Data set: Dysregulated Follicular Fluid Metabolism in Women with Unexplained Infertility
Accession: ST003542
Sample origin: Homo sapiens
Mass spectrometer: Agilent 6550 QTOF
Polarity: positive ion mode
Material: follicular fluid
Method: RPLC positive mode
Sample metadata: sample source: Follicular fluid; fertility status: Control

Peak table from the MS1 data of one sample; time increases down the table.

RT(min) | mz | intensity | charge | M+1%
9.82 | 560.422 | 4.4e3 | - | -
9.82 | 462.357 | 4.4e3 | - | -
9.82 | 323.254 | 3.8e3 | - | -
9.82 | 446.375 | 3.5e3 | - | -
9.87 | 268.298 | 1.2e4 | - | -
9.87 | 377.338 | 1.2e4 | 1 | 29
9.87 | 413.337 | 1.1e4 | 1 | 37
9.87 | 205.157 | 1.1e4 | - | -
9.87 | 480.402 | 1.1e4 | - | -
9.87 | 457.362 | 1.0e4 | - | -
9.87 | 115.054 | 1.0e4 | - | -
9.87 | 557.377 | 9.9e3 | 1 | 41
9.87 | 544.453 | 9.8e3 | 1 | 42
9.87 | 490.383 | 8.4e3 | - | -
9.87 | 577.403 | 6.5e3 | - | -
9.87 | 423.379 | 6.4e3 | - | -
9.87 | 430.336 | 5.4e3 | - | -
9.87 | 371.318 | 4.9e3 | - | -
9.87 | 187.146 | 4.3e3 | - | -
9.87 | 384.344 | 4.1e3 | - | -
9.87 | 149.095 | 4.1e3 | - | -
9.87 | 319.298 | 4.1e3 | - | -
9.87 | 345.276 | 4.0e3 | - | -
9.87 | 624.478 | 3.8e3 | - | -
9.87 | 167.105 | 3.3e3 | - | -
9.91 | 359.293 | 1.3e4 | - | -
9.91 | 266.282 | 1.3e4 | - | -
9.91 | 476.376 | 1.2e4 | - | -
9.91 | 324.324 | 1.1e4 | - | -
9.91 | 463.374 | 1.0e4 | - | -
9.91 | 167.032 | 8.7e3 | - | -
9.91 | 700.368 | 8.7e3 | - | -
9.91 | 407.349 | 8.3e3 | - | -
9.91 | 397.345 | 8.0e3 | - | -
9.91 | 499.374 | 7.8e3 | - | -
9.91 | 566.582 | 6.1e3 | - | -
9.91 | 459.341 | 5.4e3 | - | -
9.91 | 411.323 | 5.1e3 | - | -
9.91 | 319.260 | 4.6e3 | - | -
9.91 | 171.137 | 4.5e3 | - | -
9.91 | 356.349 | 4.4e3 | - | -
9.91 | 458.414 | 4.2e3 | - | -
9.91 | 382.366 | 4.0e3 | - | -
9.91 | 575.093 | 3.4e3 | - | -
9.97 | 309.313 | 9.2e3 | - | -
9.97 | 425.373 | 8.4e3 | - | -
9.97 | 483.379 | 7.7e3 | - | -
9.97 | 656.324 | 7.6e3 | - | -
9.97 | 135.116 | 7.4e3 | - | -
9.97 | 163.038 | 7.2e3 | - | -
9.97 | 291.230 | 6.8e3 | - | -
9.97 | 367.350 | 6.3e3 | - | -
9.97 | 335.292 | 6.1e3 | - | -
9.97 | 153.126 | 5.4e3 | - | -
9.97 | 571.470 | 4.8e3 | - | -
9.97 | 606.463 | 4.5e3 | - | -
10.01 | 697.338 | 1.2e4 | - | -
10.01 | 361.318 | 8.7e3 | - | -
10.01 | 539.371 | 5.9e3 | - | -
10.01 | 752.399 | 5.9e3 | - | -
10.06 | 303.303 | 1.3e4 | - | -
10.06 | 552.410 | 9.6e3 | - | -
10.06 | 347.292 | 6.4e3 | - | -
10.06 | 579.405 | 5.9e3 | - | -
10.06 | 409.362 | 5.8e3 | - | -
10.06 | 675.256 | 5.5e3 | - | -
10.06 | 710.389 | 5.3e3 | - | -
10.06 | 605.436 | 5.0e3 | - | -
10.06 | 254.250 | 4.5e3 | - | -
10.06 | 240.230 | 4.1e3 | - | -
10.11 | 570.467 | 1.2e4 | - | -
10.11 | 161.131 | 8.4e3 | - | -
10.11 | 441.370 | 6.5e3 | - | -
10.11 | 474.447 | 6.4e3 | - | -
10.11 | 179.142 | 6.2e3 | - | -
10.11 | 268.261 | 5.1e3 | - | -
10.11 | 197.152 | 3.5e3 | - | -
10.17 | 419.232 | 1.2e4 | - | -
10.17 | 459.379 | 1.2e4 | 1 | 35
10.17 | 189.162 | 1.2e4 | - | -
10.17 | 109.101 | 1.1e4 | - | -
10.17 | 812.626 | 1.0e4 | 1 | 60
10.17 | 587.425 | 9.8e3 | - | -
10.17 | 482.414 | 9.5e3 | 1 | 49
10.17 | 407.383 | 8.9e3 | - | -
10.17 | 367.335 | 8.7e3 | - | -
10.17 | 456.400 | 6.7e3 | - | -
10.17 | 445.363 | 6.2e3 | - | -
10.17 | 215.163 | 5.9e3 | - | -
10.17 | 233.188 | 4.8e3 | - | -
10.17 | 368.349 | 4.7e3 | - | -
10.17 | 670.517 | 4.4e3 | - | -
10.17 | 457.400 | 4.0e3 | - | -
10.17 | 498.353 | 4.0e3 | - | -
10.21 | 652.509 | 1.2e4 | 1 | 40
10.21 | 326.375 | 1.2e4 | - | -
10.21 | 528.457 | 1.2e4 | - | -
10.21 | 608.482 | 1.2e4 | - | -
10.21 | 353.340 | 1.1e4 | - | -
10.21 | 658.554 | 1.1e4 | 1 | 39
